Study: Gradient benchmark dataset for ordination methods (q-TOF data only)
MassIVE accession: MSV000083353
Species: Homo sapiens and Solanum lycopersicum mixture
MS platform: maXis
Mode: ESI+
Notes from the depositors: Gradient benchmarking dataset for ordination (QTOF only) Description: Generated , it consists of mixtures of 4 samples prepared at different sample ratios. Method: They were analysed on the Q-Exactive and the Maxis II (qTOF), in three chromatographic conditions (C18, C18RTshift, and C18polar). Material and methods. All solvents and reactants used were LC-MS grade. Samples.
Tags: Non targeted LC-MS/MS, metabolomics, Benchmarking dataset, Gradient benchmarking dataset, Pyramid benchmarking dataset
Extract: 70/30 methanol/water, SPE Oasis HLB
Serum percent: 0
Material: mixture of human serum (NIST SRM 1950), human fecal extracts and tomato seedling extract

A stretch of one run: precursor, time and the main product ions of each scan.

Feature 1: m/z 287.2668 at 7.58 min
79.0551:152 91.0525:345 93.0680:480 94.0723:104 95.0844:465 105.0699:999 107.0855:762 109.0998:240 119.0857:580 121.1012:808 122.1073:114 123.1159:121 131.0859:164 133.1011:697 135.1173:873 136.1220:120 147.1182:649 149.1335:159 161.1318:573 162.1378:136 163.1500:102 175.1491:389 177.1645:176 189.1623:245 191.1782:187 203.1808:104 205.1977:316 219.2072:113

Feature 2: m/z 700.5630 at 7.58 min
190.1311:72 199.1370:65 321.2151:11 351.2749:12 359.2585:10 360.2824:233 360.7845:118 361.2852:28 363.2905:999 364.2939:78

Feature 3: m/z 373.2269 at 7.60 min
95.0498:505 97.0660:202 113.0610:999 118.9831:195 122.1007:371 125.0155:230 137.0927:181 147.1155:221 149.1314:198 151.0776:202 160.9927:221 161.1325:280 169.1230:179 191.0011:186 211.1498:233 215.1771:266 225.0140:193 291.2297:623 313.2105:299

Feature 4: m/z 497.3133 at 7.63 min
94.0634:14 98.9841:396 107.0865:13 121.0998:17 137.0054:26 139.1160:13 155.0113:999 156.0159:36 161.1049:13 173.0209:106 185.1204:14 229.0490:57 307.0134:14 321.2188:15 337.2168:14 355.2012:16 369.7453:12 403.2932:13 463.2350:16 463.3134:20

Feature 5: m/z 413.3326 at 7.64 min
93.0698:50 95.0853:69 109.0979:34 125.0635:51 131.0881:85 133.0993:42 145.1044:53 147.1175:44 149.0971:105 151.0496:39 151.0751:269 152.0783:41 159.0861:52 162.0633:48 165.0919:98 173.0944:37 176.0867:55 177.0916:999 178.0941:118 189.0969:35 189.1289:40 191.1095:436 192.1158:45 203.1065:176 205.1217:62 231.1481:71 337.2062:37 355.2195:63

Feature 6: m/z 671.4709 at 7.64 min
125.0208:48 165.0562:10 313.2177:12 321.2439:211 322.2494:43 355.2144:26 373.2401:999 374.2440:261 375.2527:31 376.3248:17 622.0262:20 668.4144:13

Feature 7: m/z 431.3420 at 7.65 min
93.0694:31 107.0866:41 123.0824:52 137.0608:31 151.0756:999 152.0811:85 159.0800:35 161.1346:43 163.1095:41 165.0932:89 173.0135:29 175.0773:36 177.0919:263 178.0966:48 185.0954:39 187.1205:49 189.0079:30 189.0938:57 191.1092:91 192.1123:42 202.1040:37 203.1083:167 204.1116:33 205.1301:35 207.1038:58 217.1245:42 355.2208:58 371.1922:32

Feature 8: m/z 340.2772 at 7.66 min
81.0713:94 91.0496:73 93.0694:234 95.0850:296 97.1028:99 105.0688:96 107.0852:320 109.1014:313 119.0857:300 121.1002:173 125.0948:79 133.1010:94 135.1156:194 137.1009:72 142.1610:362 147.1192:163 149.1315:166 154.1259:154 161.1332:134 172.1354:152 175.1459:99 247.0912:83 263.2439:83 280.2651:615 281.2678:123 298.2784:999 299.2833:186 337.2058:91

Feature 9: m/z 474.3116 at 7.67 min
81.0680:12 104.0457:10 132.0456:41 133.0455:15 134.0597:51 135.0333:13 144.0559:14 149.1352:11 153.0416:31 160.0401:116 162.0552:13 163.1497:11 165.0956:10 174.1451:12 178.0511:499 179.0552:61 180.0644:10 195.1095:10 196.0616:999 197.0663:85 231.0549:10 355.2179:19

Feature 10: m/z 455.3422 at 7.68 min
107.0833:388 109.1032:295 123.1182:399 135.1169:438 147.1159:434 149.0999:447 149.1334:362 159.1181:497 161.1004:377 161.1335:288 163.1125:404 173.1292:319 175.1499:753 177.1652:508 187.1481:504 189.1271:268 189.1644:587 191.1116:493 191.1805:386 197.1395:270 201.1670:999 219.1392:323 219.1756:273 229.1665:441 235.1690:794 247.1716:325 283.2067:345 437.3444:711

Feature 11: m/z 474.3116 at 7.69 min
132.0438:45 134.0601:75 135.0319:21 153.0431:47 160.0408:173 161.0458:18 178.0513:552 179.0543:62 196.0620:999 197.0647:94 198.0688:12

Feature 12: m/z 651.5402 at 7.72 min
95.0833:65 107.0808:47 126.0547:113 127.0785:73 138.0577:229 144.0635:89 165.0967:70 165.1220:47 165.1668:47 166.0919:48 168.0691:144 184.0703:88 186.0767:143 187.0802:68 204.0889:309 205.0986:68 209.0842:55 295.1137:68 297.1387:120 321.2451:53 337.2183:69 337.2773:999 338.2744:175 339.1398:58 355.2225:155 377.2574:56 622.0428:84 649.4526:84

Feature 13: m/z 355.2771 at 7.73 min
79.0518:155 81.0684:228 91.0536:483 93.0686:651 95.0840:647 98.9757:229 105.0693:446 107.0850:764 109.1008:500 113.0592:295 116.9835:162 119.0867:690 121.1007:999 133.1006:616 135.1148:424 145.0185:178 147.1170:678 161.1207:181 161.1336:223 163.1494:189 173.1068:160 175.1475:257 177.1700:176 215.1790:179 295.1953:554 295.2650:278 336.3293:170 353.3560:710

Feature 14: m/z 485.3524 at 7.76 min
119.0869:32 123.0421:29 123.1173:35 133.1020:30 135.1201:33 162.0874:36 165.0909:52 185.1646:42 187.0738:62 205.2028:30 206.0737:39 214.0524:34 250.0757:84 316.3036:121 317.2023:30 318.3214:30 321.2796:999 322.2853:373 323.2847:40 342.3250:49 343.3138:29 458.3685:30 483.3215:73 483.3566:87

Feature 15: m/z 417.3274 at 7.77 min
109.0664:54 109.1016:34 119.0862:35 121.0643:21 123.0812:22 123.1202:26 137.0592:999 137.0974:35 138.0633:155 147.1235:35 149.0989:40 151.0781:37 160.0326:21 161.0862:24 165.0922:112 173.0985:26 175.0284:21 175.0818:48 177.0950:96 187.1265:30 191.1065:105 205.1239:42 207.2149:21 215.1805:41 259.1490:27 265.1564:24 294.1427:25 355.2255:26

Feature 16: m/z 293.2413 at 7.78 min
81.0700:159 91.0531:174 93.0694:348 95.0853:999 96.0892:60 105.0718:158 107.0862:466 109.0647:79 109.1008:495 110.1070:92 118.0752:86 119.0845:92 121.0642:53 121.1008:143 123.1157:58 131.0851:265 133.0990:99 135.0794:82 135.1189:136 137.1332:114 145.0979:129 147.1180:50 149.0982:69 151.1112:55 163.1470:117 173.1359:190 201.1692:58 243.2085:63

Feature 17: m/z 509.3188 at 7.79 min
104.1082:23 124.9976:20 133.1028:20 136.0831:20 149.0977:44 151.0777:31 159.1183:28 164.0875:20 165.0931:747 166.0928:79 173.1306:22 177.0963:28 184.0736:44 187.1135:48 191.1060:20 205.1239:512 206.1263:43 215.1881:29 245.0501:999 246.0538:132 247.0513:56 256.2679:51 271.0684:21 283.2645:39 285.0826:485 287.0800:23 333.2138:24 473.3709:26

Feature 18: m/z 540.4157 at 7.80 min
84.0770:15 85.0853:16 102.0928:118 104.1048:26 109.1049:14 123.0950:13 123.1176:167 145.1049:19 165.1678:13 184.0769:27 203.0245:16 283.2664:436 284.1918:17 284.2686:67 284.2982:25 285.2706:32 299.0620:23 300.2880:20 301.2929:15 313.2817:14 319.9994:14 340.3248:999 341.3258:237 342.3357:27 366.3375:100 422.4252:16 522.3002:15 537.4446:17

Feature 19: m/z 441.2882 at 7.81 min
81.0699:87 98.9706:101 109.0991:86 121.1029:94 135.0791:90 135.1184:218 139.1124:180 145.0993:94 149.1022:174 149.1369:94 161.1296:144 165.0914:999 173.1353:152 187.1530:139 189.1680:116 191.1122:89 203.1815:113 205.1252:141 215.1784:91 217.1980:85 245.1942:93 251.1357:88 255.2130:99 261.1861:92 265.2161:101 283.2638:110 335.1896:96 439.3118:94

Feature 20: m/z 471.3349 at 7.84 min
109.0515:76 119.0852:81 134.0594:122 153.0431:144 160.0432:148 161.1307:82 173.0566:92 177.0546:117 178.0277:79 178.0515:691 185.1344:117 189.1672:68 196.0644:999 275.1868:80 321.2806:390 359.2558:77 451.3563:68 468.3676:70 469.3322:68

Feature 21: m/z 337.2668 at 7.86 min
79.0525:157 91.0539:568 92.0608:90 93.0692:897 95.0850:999 97.0639:185 105.0696:805 107.0856:699 109.1009:539 110.1058:97 119.0861:327 121.1019:825 122.1066:109 123.1181:176 133.1028:329 135.1169:264 147.1178:495 149.0939:107 149.1331:265 161.1313:271 175.1492:145 177.1665:147 189.1679:138 203.0345:183 217.2014:89 259.2445:173 277.2536:122 278.2600:116

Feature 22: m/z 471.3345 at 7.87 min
109.1033:87 110.1002:57 118.0876:54 144.0796:52 151.0755:165 153.0428:58 160.0380:61 161.0963:52 163.1477:59 171.1274:52 173.0608:126 178.0531:321 181.0831:54 187.1496:54 189.0669:57 194.0487:86 196.0632:547 200.0019:56 203.0621:54 209.0876:111 213.0935:158 214.0981:132 321.2418:58 321.2800:999 322.2810:153 356.3360:122 469.3222:96 469.3532:84

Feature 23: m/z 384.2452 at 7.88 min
103.0544:41 115.0535:14 119.0472:14 123.0435:60 128.1062:18 131.0497:218 132.0529:32 133.0635:14 135.0451:999 136.0479:80 145.0663:30 147.0840:18 149.0603:46 157.0672:48 159.0793:19 161.0609:144 162.0627:17 175.0791:40 183.0836:22 185.0565:18 187.0770:64 189.0948:17 189.1290:20 199.0776:26 201.0895:14 211.1135:21 283.1706:25 311.1745:17

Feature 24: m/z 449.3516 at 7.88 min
123.0788:11 135.0837:17 149.0959:15 150.0669:21 151.0766:137 152.0844:122 153.0867:22 163.0725:14 163.1116:21 164.0841:277 165.0902:42 173.0986:25 176.0866:29 178.0492:12 189.0921:126 190.0970:30 191.1081:999 192.1128:147 193.1145:23 203.1075:28 217.1265:25 231.1391:12 279.2679:16 412.3393:20 430.3524:49 431.3567:19

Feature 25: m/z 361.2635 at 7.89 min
95.0852:191 97.0982:82 98.9749:999 99.9822:89 109.1013:284 114.0622:82 116.9869:219 121.0697:92 123.1203:84 133.0193:98 134.9979:123 145.0853:81 145.1077:111 151.1088:77 168.1122:91 187.9795:90 189.1274:328 190.1286:128 198.1317:203 243.1344:76 245.1216:75 277.0930:88 335.2291:185 336.2315:77 359.3350:205

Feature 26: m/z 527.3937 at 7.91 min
95.0854:24 98.9756:144 109.1008:37 116.9855:42 123.1171:35 134.9956:28 163.1490:21 165.0911:20 168.1184:27 177.1216:25 189.1240:999 190.1295:48 198.1302:802 199.1327:22 207.1364:29 210.1376:33 232.0619:47 292.0860:20 321.2843:73 335.2301:86 336.2331:22 358.2682:470 358.7698:221 359.2342:22 359.2702:71 360.2641:20 377.2411:372 378.2439:90

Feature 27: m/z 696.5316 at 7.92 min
98.9758:13 189.1241:197 198.1299:280 207.1354:14 321.2826:11 358.2680:999 358.7699:447 359.2705:112 359.7722:23 360.2671:22 361.2761:879 362.2800:60 377.2412:77 378.2469:17

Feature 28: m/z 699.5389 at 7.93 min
189.1242:79 198.1301:111 358.2682:342 358.7698:189 359.2712:62 359.7709:14 360.2658:11 361.2759:999 362.2795:216 363.2820:26 377.2419:29

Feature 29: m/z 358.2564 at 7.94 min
93.0699:141 95.0862:233 98.9750:999 107.0878:158 109.1017:247 110.1051:138 113.0594:66 115.0082:90 116.9861:268 121.1001:134 123.1158:87 133.1028:81 134.9967:108 135.1148:74 147.1190:94 149.1339:114 153.0118:71 159.1143:118 168.1168:93 175.0467:79 177.1261:144 180.1167:66 189.1235:364 198.1267:159 245.2330:61 246.2326:67 321.2815:209 335.2253:66

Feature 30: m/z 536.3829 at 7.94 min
98.9753:512 104.1078:195 116.9863:189 123.1157:193 133.1031:197 135.1189:337 145.0852:193 149.0114:197 155.0152:222 175.1519:206 184.0744:200 187.0297:259 189.1243:999 198.1284:624 241.0381:298 245.0341:183 263.2433:249 283.0900:258 321.2845:584 322.2846:237 358.2685:349 358.7691:229 366.2646:179 377.2408:424 378.2383:176 393.2123:642 395.2141:413 396.2180:264
